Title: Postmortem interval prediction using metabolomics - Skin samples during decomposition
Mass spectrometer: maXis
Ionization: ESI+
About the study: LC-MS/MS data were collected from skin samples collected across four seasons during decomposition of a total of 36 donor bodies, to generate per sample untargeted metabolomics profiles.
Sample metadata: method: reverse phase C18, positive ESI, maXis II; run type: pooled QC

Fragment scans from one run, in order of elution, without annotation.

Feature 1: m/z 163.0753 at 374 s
163.0735:100 105.0377:37

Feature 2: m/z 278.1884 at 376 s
278.1884:100 177.1259:27 159.1183:25 224.9846:21 233.1066:20 153.0931:18 192.0954:18 205.0961:9 259.1694:7 191.0875:5

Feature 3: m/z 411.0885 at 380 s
411.0939:100 351.1748:21 322.1830:16 149.0615:12 407.3637:6

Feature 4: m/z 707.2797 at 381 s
365.1379:100 337.1036:30 366.1414:30 367.1383:14 243.1006:8 333.1496:8 392.9141:7 365.0235:7 432.1353:7 366.0747:7 235.1265:6 395.0643:6 397.0719:6 358.1136:6 235.0875:6 336.0967:5 667.1007:5 623.4190:5 410.0669:4 427.0709:4 339.1109:4

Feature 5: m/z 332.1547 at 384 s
149.0577:100 315.1167:36 150.0668:22 255.2336:20 227.1789:17 315.0198:16 328.2274:16 251.2008:14 330.1834:13 330.3108:12 217.0503:11 149.1178:6

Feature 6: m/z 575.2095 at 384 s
365.1375:100 337.0999:53 366.1417:37 261.1103:30 337.0422:20 339.0997:17 261.0720:12 365.9703:11 365.0599:11 381.1015:10 233.0738:9 399.0805:9 234.0628:8 197.9962:7 196.9731:7 365.2970:6 351.1668:6 366.8692:6 555.1931:5 486.0759:5 572.8547:5

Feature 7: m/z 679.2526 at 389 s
365.1347:100 337.1035:45 366.1385:16 338.1051:11 337.0447:10 367.1317:3

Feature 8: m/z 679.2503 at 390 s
365.1355:100 337.1036:75 366.1414:24 338.1100:11

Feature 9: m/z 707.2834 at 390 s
365.1356:100 366.1315:37 337.1071:24 367.1494:16 295.0958:11 367.1121:11 449.0168:10 301.1661:8 426.0730:8 188.9101:7 496.3956:7 395.0659:6 395.1140:6 243.1018:6 299.1089:6 368.0939:6 517.0580:5 575.9935:5 337.0298:5 477.2034:5 198.0112:5 498.1373:5 532.2346:5 264.9325:5 269.0599:5 364.8789:5 366.0408:4 527.2386:4

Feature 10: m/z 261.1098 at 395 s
261.1096:100 215.9875:15

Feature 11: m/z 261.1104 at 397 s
261.1065:100 206.1460:6 220.8627:5 163.0697:3 153.9287:2

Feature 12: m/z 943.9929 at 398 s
943.9892:100 333.2456:13 374.8936:13 684.4065:13 312.1765:13 316.0781:10 905.3151:9 644.0586:9 933.7568:8 365.1511:7 395.1188:7 542.2745:7 815.0905:6 912.1907:5 574.2850:4 733.9439:4

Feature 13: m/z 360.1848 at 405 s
163.0728:100 313.2228:17 285.2285:17 106.0206:12 164.0851:12 167.9877:11 283.0564:11 105.0333:9 175.1024:9 343.2094:9 301.1778:6 233.1092:4

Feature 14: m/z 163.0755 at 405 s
163.0779:100 105.0373:28

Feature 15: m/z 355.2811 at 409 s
355.2791:100 331.2951:41 113.0767:22 332.3096:21 230.1329:20 353.2267:19 265.0099:15 296.2557:13 233.0449:13 295.2293:13 175.1143:11 333.2826:10 350.3778:10 285.2497:7 314.3029:3

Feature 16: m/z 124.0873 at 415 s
124.0895:100 84.9409:10

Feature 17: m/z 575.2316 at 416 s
365.1391:100 337.1015:34 261.1136:31 338.1129:23 233.0820:19 261.0880:16 367.1385:16 366.1264:16 365.0738:15 263.1261:10 308.0551:10 259.0175:9 234.0888:9 367.1645:8 365.6697:8 337.0125:8 234.0679:8 265.0923:7 311.1944:7 367.1051:7 357.2315:6 339.0969:6 497.1434:6 291.1969:5 334.7307:5 537.0538:5 278.9599:4 338.6520:4 512.2010:3

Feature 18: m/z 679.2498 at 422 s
365.1320:100 337.1028:55 366.1389:22 338.1095:13 339.1119:5

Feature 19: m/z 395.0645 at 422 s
337.1030:100 244.0468:17 325.1527:16 80.9427:15 373.1939:13 337.0466:12 393.2679:12 336.9911:10 367.2576:8 379.3116:8 336.2516:4

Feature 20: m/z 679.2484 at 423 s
365.1356:100 337.1010:49 366.1378:26 338.1134:11

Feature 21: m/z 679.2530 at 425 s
365.1352:100 337.1053:60 366.1320:17 338.1075:12 367.1425:5 366.0697:4

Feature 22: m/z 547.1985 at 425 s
337.1028:100 233.0795:12 338.1068:11 209.0759:4 335.1902:3 261.0932:3

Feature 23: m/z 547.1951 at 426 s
337.1037:100 338.1033:14 337.0463:13 233.0770:8 307.1315:5 235.0800:4 240.8510:4 381.1384:4 364.9770:4 373.0215:3 299.3482:3

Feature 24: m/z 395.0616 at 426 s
337.1010:100 338.0464:18 339.1100:10 354.2869:6 267.0677:6 337.3669:3

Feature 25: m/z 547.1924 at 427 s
337.1035:100 338.0999:36 233.0686:17 335.0132:8 337.0405:8 339.0931:7 234.0763:7 426.0160:7 336.9719:5 178.1208:4 216.8990:4 311.0583:4 336.9966:4 346.1403:3

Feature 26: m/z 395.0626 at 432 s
337.1042:100 105.0325:32 355.2068:14 393.2812:11 329.2496:10 335.0712:9 338.0675:5

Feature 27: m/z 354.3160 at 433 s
354.3206:100 331.3019:65 338.3286:34 332.2986:30 145.0959:27 314.2965:26 105.0357:25 352.2000:22 175.1046:21 338.2783:21 331.2665:21 350.2964:20 333.3059:18 231.1408:15 332.2592:14 314.2741:13

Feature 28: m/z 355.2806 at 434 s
355.2771:100 331.3013:47 353.2726:23 333.2952:21 332.2798:17 336.2935:13 111.1147:13 146.9990:13 77.0069:12 349.3008:11 285.0235:10 331.2305:9 353.3282:9 331.0553:9 332.3164:8 223.1028:8 349.3234:7 353.0733:6 331.7814:6 223.1344:4 353.2220:3

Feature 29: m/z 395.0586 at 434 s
337.0968:100 338.1115:56 181.0815:31 217.0409:28 324.2421:24 337.1920:21 269.2287:16 337.1644:5

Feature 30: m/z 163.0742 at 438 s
163.0726:100 105.0302:28
